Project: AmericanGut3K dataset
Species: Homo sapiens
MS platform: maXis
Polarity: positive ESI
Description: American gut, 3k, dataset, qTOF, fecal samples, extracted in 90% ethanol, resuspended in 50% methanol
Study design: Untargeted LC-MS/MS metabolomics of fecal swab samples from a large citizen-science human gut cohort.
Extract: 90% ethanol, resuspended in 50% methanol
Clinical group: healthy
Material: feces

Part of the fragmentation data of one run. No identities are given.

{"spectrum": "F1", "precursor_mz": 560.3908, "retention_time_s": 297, "msms": [[133.0843,5],[171.1376,100],[172.1416,10],[541.3617,17],[558.3871,35]]}

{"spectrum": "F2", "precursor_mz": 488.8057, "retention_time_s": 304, "msms": [[128.0598,10],[143.0267,9],[143.8409,14],[155.0990,13],[157.0840,15],[165.0924,30],[171.1385,100],[172.1425,10],[187.1456,11],[201.1117,10],[219.2034,12],[221.1553,10],[225.0100,25],[309.1883,10],[351.1996,15],[417.7386,10],[426.2731,16],[442.1261,9]]}

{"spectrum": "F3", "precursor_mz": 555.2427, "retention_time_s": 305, "msms": [[105.0707,10],[131.0893,8],[145.1023,9],[171.1427,17],[173.1307,23],[221.1543,5],[330.2615,6],[373.1901,11],[375.1773,6],[433.1830,6],[435.2016,6],[441.3701,5],[493.2393,7],[513.6085,5],[552.2402,6],[553.2003,16],[553.2605,44],[555.2455,100]]}

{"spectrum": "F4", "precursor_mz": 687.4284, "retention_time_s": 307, "msms": [[135.1172,4],[175.1100,4],[211.1509,4],[243.1750,4],[257.1917,5],[259.1256,5],[277.1952,5],[335.2347,23],[336.2393,8],[353.2499,28],[354.2508,7],[371.2548,23],[372.2617,12],[389.2699,100],[390.2695,33],[407.2776,9],[411.2455,11]]}

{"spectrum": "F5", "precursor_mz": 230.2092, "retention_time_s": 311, "msms": [[86.0584,5],[121.0977,5],[161.1302,4],[163.1594,3],[179.1389,5],[195.1157,5],[197.1499,10],[202.1650,6],[202.2151,46],[203.2222,13],[215.1622,9],[216.0607,4],[230.2115,100]]}

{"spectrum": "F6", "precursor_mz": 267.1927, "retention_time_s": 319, "msms": [[111.1164,4],[125.0964,6],[127.1163,4],[139.1116,5],[144.0899,5],[169.1872,3],[180.0507,3],[191.1819,4],[193.0209,3],[205.1946,5],[206.1138,5],[209.1893,3],[243.0731,9],[245.1104,3],[246.9959,6],[251.2086,7],[267.1922,100]]}

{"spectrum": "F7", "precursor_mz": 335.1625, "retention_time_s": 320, "msms": [[99.9865,6],[107.0827,5],[133.0989,6],[150.0626,7],[185.0598,7],[189.0516,8],[215.0913,9],[215.8395,7],[227.1812,5],[263.1036,5],[263.2432,7],[277.1375,6],[294.8221,8],[298.2656,5],[316.2788,5],[317.2173,11],[320.2175,5],[335.1621,100]]}

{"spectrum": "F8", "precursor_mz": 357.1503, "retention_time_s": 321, "msms": [[91.0563,21],[107.0883,15],[159.1154,14],[161.1331,25],[173.1314,15],[175.1138,15],[175.1466,14],[203.1382,14],[203.1772,23],[205.1587,15],[215.1800,21],[216.1746,14],[265.1891,15],[297.2572,14],[314.1982,14],[332.2060,17],[355.2506,16],[357.1451,100]]}

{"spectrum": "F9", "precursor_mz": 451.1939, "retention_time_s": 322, "msms": [[135.1154,20],[258.9968,15],[282.2784,23],[311.2600,100],[312.2682,42],[388.1552,15],[405.1657,68],[406.1623,17],[410.1634,25],[421.1450,23],[423.1711,46],[426.1440,26],[428.1366,15],[428.1869,54],[429.1776,19],[433.3522,17],[437.1901,16],[444.1472,40]]}

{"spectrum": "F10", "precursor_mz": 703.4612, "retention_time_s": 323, "msms": [[121.1024,14],[159.1151,13],[185.1342,18],[212.1549,11],[217.1530,12],[237.1602,10],[243.1723,15],[337.2595,28],[355.2613,100],[356.2656,44],[357.1527,27],[357.2686,16],[358.1509,15],[373.2708,84],[374.2762,26],[405.1654,15],[408.3193,14],[423.1777,16]]}

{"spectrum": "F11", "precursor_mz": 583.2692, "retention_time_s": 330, "msms": [[89.0584,7],[119.0848,10],[131.0913,8],[145.0975,12],[157.1019,10],[161.1343,10],[201.1632,15],[259.2101,9],[261.1787,8],[343.2238,7],[401.2437,11],[463.2280,9],[521.2677,31],[522.2776,9],[523.2502,17],[543.6726,7],[581.2888,65],[583.2751,100]]}

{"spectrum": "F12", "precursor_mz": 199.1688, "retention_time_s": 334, "msms": [[83.0823,6],[85.1009,7],[86.0970,4],[97.0604,6],[102.0900,5],[111.0843,8],[131.1227,6],[161.0914,5],[163.1512,6],[187.1095,5],[199.1682,100]]}

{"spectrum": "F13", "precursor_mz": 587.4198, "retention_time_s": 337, "msms": [[199.1685,100],[200.1725,13],[569.3900,12],[587.4178,12]]}

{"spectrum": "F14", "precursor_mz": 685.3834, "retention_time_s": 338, "msms": [[199.0948,8],[199.1690,37],[200.1730,16],[205.0810,11],[227.2018,8],[349.1799,14],[363.2075,9],[575.3979,10],[600.4670,10],[602.4948,12],[605.4212,100],[606.4264,38],[607.4308,9],[643.2053,9],[681.3065,9],[682.2985,12],[683.2863,11],[683.3661,16]]}

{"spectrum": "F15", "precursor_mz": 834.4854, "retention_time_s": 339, "msms": [[89.0603,9],[133.0856,6],[199.1676,7],[732.5491,6],[733.5532,9],[737.5034,100],[738.5055,34],[739.5030,14]]}

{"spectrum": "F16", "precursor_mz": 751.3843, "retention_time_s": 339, "msms": [[89.0599,12],[133.0868,8],[218.1511,6],[402.1745,9],[419.1712,6],[437.1846,9],[571.2970,8],[631.3094,6],[631.4365,9],[649.4407,7],[650.4518,49],[651.4543,13],[652.4520,11],[671.4800,12],[672.4927,9],[691.3195,9],[731.3427,11],[751.3916,100]]}

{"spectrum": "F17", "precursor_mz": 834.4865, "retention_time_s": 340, "msms": [[733.5492,8],[737.5024,100],[738.5037,35],[739.5145,13]]}

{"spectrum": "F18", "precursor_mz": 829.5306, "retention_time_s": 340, "msms": [[89.0594,11],[117.0893,4],[133.0850,12],[169.1971,5],[177.1114,8],[213.2182,5],[257.2496,8],[495.3813,7],[715.5182,14],[732.5456,90],[733.5433,32],[734.5522,5],[737.5014,100],[738.5027,16],[812.5016,5],[825.3625,7],[826.3494,7],[827.4028,13]]}

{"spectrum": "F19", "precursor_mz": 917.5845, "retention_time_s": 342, "msms": [[89.0601,18],[133.0838,22],[177.1146,20],[213.2186,8],[221.1188,7],[265.1697,7],[301.2755,6],[309.1877,5],[508.2261,5],[683.3109,5],[803.5732,5],[804.5674,7],[805.5733,6],[820.6020,100],[821.6044,59],[822.6117,12],[825.5511,89],[826.5654,18]]}

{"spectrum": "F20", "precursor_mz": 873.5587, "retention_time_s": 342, "msms": [[117.0879,7],[133.0836,17],[134.0961,7],[177.1138,5],[257.2459,4],[265.1625,4],[301.2716,9],[337.1746,4],[337.2124,6],[455.2929,5],[475.2145,5],[759.5637,6],[776.5708,58],[777.4647,5],[777.5797,22],[778.5758,15],[781.5268,100],[782.5298,22]]}

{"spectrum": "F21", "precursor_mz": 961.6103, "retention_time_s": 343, "msms": [[89.0605,9],[133.0890,8],[177.1156,7],[309.1898,9],[310.1877,8],[443.1776,6],[597.3708,7],[847.6017,13],[864.6245,95],[865.6346,48],[866.6162,15],[869.5852,100],[870.5814,18],[888.4532,6],[913.4713,6],[926.5775,7],[941.0289,6],[949.5283,9]]}

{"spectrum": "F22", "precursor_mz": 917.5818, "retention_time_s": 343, "msms": [[177.1058,14],[222.1454,7],[250.9068,10],[257.2464,15],[385.1839,6],[453.9471,14],[466.3004,6],[677.9823,6],[783.4103,6],[803.5729,10],[820.5010,7],[820.5988,70],[821.5359,8],[821.6068,34],[822.6071,8],[825.5515,100],[826.5575,15],[905.5300,6]]}

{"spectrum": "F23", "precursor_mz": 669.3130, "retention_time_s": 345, "msms": [[80.0545,3],[89.0604,8],[129.0704,3],[133.0865,6],[185.1340,4],[227.1785,21],[228.1849,3],[369.2133,4],[490.2449,3],[549.2652,8],[607.2982,4],[609.2874,23],[619.9131,9],[620.4294,8],[622.3840,6],[622.8909,7],[667.3286,14],[669.3065,100]]}

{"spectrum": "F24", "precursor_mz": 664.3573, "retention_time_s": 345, "msms": [[89.0583,11],[117.0721,14],[133.0879,16],[133.0976,18],[145.1019,16],[159.1201,11],[171.1163,11],[173.1335,19],[227.1801,100],[228.1883,15],[287.2000,36],[347.2165,14],[543.3866,13],[587.3052,65],[588.3038,18],[589.3096,15],[609.2885,23],[619.9225,14]]}

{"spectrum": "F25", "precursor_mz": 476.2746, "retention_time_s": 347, "msms": [[120.9712,6],[164.0083,9],[195.0018,13],[313.2757,31],[314.2727,15],[339.2849,9],[411.1413,6],[415.2010,7],[415.2208,9],[424.7741,16],[433.1780,6],[433.2327,72],[434.2393,30],[449.1673,12],[449.2015,7],[472.1780,7],[473.3519,6],[476.2788,100]]}

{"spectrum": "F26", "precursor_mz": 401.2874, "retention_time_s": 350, "msms": [[296.2940,100],[297.2979,30],[399.3560,14],[401.2876,75]]}

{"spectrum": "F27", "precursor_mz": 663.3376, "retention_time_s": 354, "msms": [[89.0581,11],[133.0845,14],[185.1324,6],[221.1344,3],[415.2585,5],[543.3926,9],[545.3938,5],[547.1594,3],[561.3920,3],[563.4036,3],[583.4421,14],[584.4374,3],[617.4270,5],[660.4896,13],[660.7508,3],[661.4084,6],[661.4935,5],[663.3364,100]]}

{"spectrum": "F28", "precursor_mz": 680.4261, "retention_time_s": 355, "msms": [[87.0447,18],[89.0605,27],[121.0614,14],[133.0870,25],[137.1383,13],[199.1491,15],[221.1373,15],[222.1402,12],[257.2489,14],[291.1831,12],[359.2262,13],[415.2544,23],[439.2499,15],[583.4489,37],[600.4652,100],[601.4670,38],[605.4185,39],[673.4416,16]]}

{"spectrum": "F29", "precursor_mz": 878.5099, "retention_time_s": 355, "msms": [[776.5652,4],[777.5734,7],[778.5901,6],[781.4658,6],[781.5310,100],[782.5330,37],[783.5353,13]]}

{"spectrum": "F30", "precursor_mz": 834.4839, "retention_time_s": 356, "msms": [[734.5575,7],[737.5024,100],[738.5067,44],[739.5104,15]]}

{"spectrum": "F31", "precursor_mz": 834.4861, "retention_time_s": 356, "msms": [[733.5519,7],[737.5027,100],[738.5054,48],[739.5130,11]]}

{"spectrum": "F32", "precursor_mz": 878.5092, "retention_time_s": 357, "msms": [[763.5078,4],[777.5771,7],[781.5280,100],[782.5319,48],[783.5300,13]]}

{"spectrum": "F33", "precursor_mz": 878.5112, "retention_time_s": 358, "msms": [[89.0617,4],[777.5733,6],[781.5292,100],[782.5324,41],[783.5370,10]]}

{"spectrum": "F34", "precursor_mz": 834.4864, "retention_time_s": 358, "msms": [[737.5031,100],[738.5043,45],[739.5158,9]]}

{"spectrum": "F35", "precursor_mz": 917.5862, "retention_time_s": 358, "msms": [[89.0604,6],[133.0859,10],[177.1104,11],[221.1416,5],[301.2721,6],[803.5717,6],[804.5729,5],[820.6041,57],[821.6048,24],[822.6028,10],[825.5544,100],[826.5621,15],[900.5450,6]]}

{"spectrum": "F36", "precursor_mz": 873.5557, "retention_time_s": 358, "msms": [[87.0461,5],[133.0849,17],[177.1053,6],[257.2478,6],[759.5532,8],[776.5739,62],[777.5778,26],[778.5640,6],[781.5286,100],[782.5339,14]]}

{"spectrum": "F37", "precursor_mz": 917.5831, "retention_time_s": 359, "msms": [[133.0856,12],[577.1378,6],[803.5809,7],[820.5995,65],[821.6121,37],[822.6125,11],[825.5565,100],[826.5576,17]]}

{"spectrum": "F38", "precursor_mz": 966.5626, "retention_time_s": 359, "msms": [[865.6313,15],[869.5832,100],[870.5842,37],[871.5908,9],[872.5802,4]]}

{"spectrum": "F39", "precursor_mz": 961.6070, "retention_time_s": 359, "msms": [[89.0596,8],[133.0868,12],[161.1233,4],[177.1113,11],[301.2759,7],[480.3221,6],[847.6124,5],[864.6274,61],[865.6307,41],[866.6364,14],[869.5804,100],[870.5834,30]]}

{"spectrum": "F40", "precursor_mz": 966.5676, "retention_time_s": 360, "msms": [[865.6304,15],[869.5837,100],[870.5800,33],[871.5877,9]]}

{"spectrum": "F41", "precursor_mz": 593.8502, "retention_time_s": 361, "msms": [[89.0594,87],[133.0845,96],[149.0228,23],[177.1113,53],[188.1062,24],[221.1339,43],[459.2881,21],[542.8860,21],[543.3834,18],[545.3635,43],[551.8918,59],[553.8708,100],[554.3790,81],[554.8865,24],[556.3499,61],[577.1346,44],[585.3738,17],[591.3826,23]]}

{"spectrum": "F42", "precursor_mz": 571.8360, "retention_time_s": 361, "msms": [[85.1022,19],[89.0600,100],[133.0853,79],[155.1012,20],[177.1093,16],[210.1129,20],[520.8710,17],[521.3683,19],[523.3406,25],[523.8430,20],[524.3552,16],[529.8878,27],[531.8566,45],[532.3514,24],[534.3373,36],[534.8638,20],[537.5256,18],[569.3218,23]]}

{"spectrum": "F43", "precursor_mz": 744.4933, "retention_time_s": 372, "msms": [[89.0595,11],[133.0851,13],[177.1122,5],[227.2003,100],[228.2038,14],[247.2057,4],[729.4985,4],[744.4932,15]]}

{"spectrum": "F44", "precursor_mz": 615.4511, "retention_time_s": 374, "msms": [[89.0596,8],[133.0851,7],[227.2006,100],[228.2038,13],[597.4225,18],[598.4251,5],[615.4505,20]]}

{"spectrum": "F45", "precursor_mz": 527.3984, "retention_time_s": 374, "msms": [[89.0596,5],[227.2005,100],[228.2042,15],[509.3684,15],[510.3724,4],[527.4007,4]]}

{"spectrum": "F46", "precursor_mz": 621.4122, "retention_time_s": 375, "msms": [[619.4038,100],[621.4102,8]]}

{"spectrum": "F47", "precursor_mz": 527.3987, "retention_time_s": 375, "msms": [[133.0853,5],[227.2004,100],[228.2039,13],[509.3689,15],[510.3724,4],[527.3961,5]]}

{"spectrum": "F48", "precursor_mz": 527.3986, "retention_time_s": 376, "msms": [[227.2003,100],[228.2043,15],[509.3686,15],[510.3714,5],[527.3953,5]]}

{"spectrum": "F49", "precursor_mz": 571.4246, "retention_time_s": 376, "msms": [[89.0601,5],[133.0851,6],[227.2003,100],[228.2037,15],[553.3942,18],[554.3977,6],[571.4252,11]]}

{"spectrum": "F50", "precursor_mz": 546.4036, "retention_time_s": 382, "msms": [[85.1020,10],[87.0447,18],[89.0599,56],[121.0625,17],[133.0864,47],[165.0892,16],[177.1118,18],[209.1145,11],[231.2128,21],[247.2072,23],[291.2341,26],[351.2514,13],[403.2357,19],[404.2336,9],[411.2606,10],[529.3717,77],[530.3818,11],[546.4008,100]]}

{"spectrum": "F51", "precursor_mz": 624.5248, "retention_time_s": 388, "msms": [[323.2557,100],[324.2593,18],[622.0290,34]]}

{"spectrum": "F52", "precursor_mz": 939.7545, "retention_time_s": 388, "msms": [[321.2106,10],[339.2210,42],[340.2248,8],[345.2374,28],[357.2306,52],[358.2341,8],[375.2399,18],[376.2439,4],[639.4868,100],[640.4935,38],[641.4947,9]]}

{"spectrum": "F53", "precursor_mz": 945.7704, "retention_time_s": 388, "msms": [[339.2214,4],[345.2383,100],[346.2408,18],[641.4946,5],[645.5016,13],[646.5071,6]]}

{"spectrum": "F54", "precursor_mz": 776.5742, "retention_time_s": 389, "msms": [[89.0608,41],[131.0709,8],[133.0849,48],[177.1112,30],[307.1087,13],[315.2845,8],[363.1682,15],[364.1769,14],[419.2342,13],[475.2989,22],[677.4814,85],[678.4864,25],[699.5338,9],[759.5518,8],[760.5466,9],[772.4899,12],[773.5104,10],[776.5811,100]]}

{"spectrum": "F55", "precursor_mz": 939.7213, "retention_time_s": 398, "msms": [[343.2216,100],[344.2252,20],[641.4725,24],[642.4760,9]]}

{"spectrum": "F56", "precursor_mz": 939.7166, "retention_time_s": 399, "msms": [[343.2209,100],[344.2269,20],[641.4735,23],[642.4785,9]]}

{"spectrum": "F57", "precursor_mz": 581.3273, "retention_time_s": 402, "msms": [[89.0585,6],[161.1335,3],[244.1558,4],[326.2730,4],[341.2400,5],[401.2643,9],[402.2692,6],[459.3007,6],[461.2822,12],[462.2842,5],[519.3173,9],[519.3521,4],[521.3100,31],[522.3069,11],[523.3136,4],[578.3483,5],[579.3470,14],[581.3323,100]]}

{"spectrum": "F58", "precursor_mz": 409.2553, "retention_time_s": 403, "msms": [[86.0969,4],[95.0837,10],[131.0748,4],[147.0795,4],[191.1763,4],[199.1731,4],[205.1987,3],[242.2126,4],[262.2153,3],[289.2119,4],[337.1127,4],[348.2223,3],[349.2374,22],[351.3044,3],[353.2638,3],[391.3236,4],[407.2855,3],[409.2560,100]]}

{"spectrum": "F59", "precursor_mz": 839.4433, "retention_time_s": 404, "msms": [[133.0880,8],[173.1365,7],[199.1447,8],[479.3076,12],[539.3305,9],[540.3559,6],[600.3635,7],[659.3369,11],[659.3839,18],[719.3951,16],[777.4474,12],[778.4393,8],[779.4269,22],[780.4234,12],[835.4602,17],[836.4439,8],[837.4594,33],[839.4486,100]]}

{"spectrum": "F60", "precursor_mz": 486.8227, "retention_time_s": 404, "msms": [[89.0596,17],[93.0706,12],[121.0989,7],[134.1064,6],[144.0728,6],[175.1471,6],[233.2173,9],[255.2317,100],[256.2299,28],[274.1880,7],[276.1598,8],[281.1062,7],[293.2426,8],[321.2556,6],[377.2325,6],[409.2332,8],[476.3514,7],[485.3160,17]]}
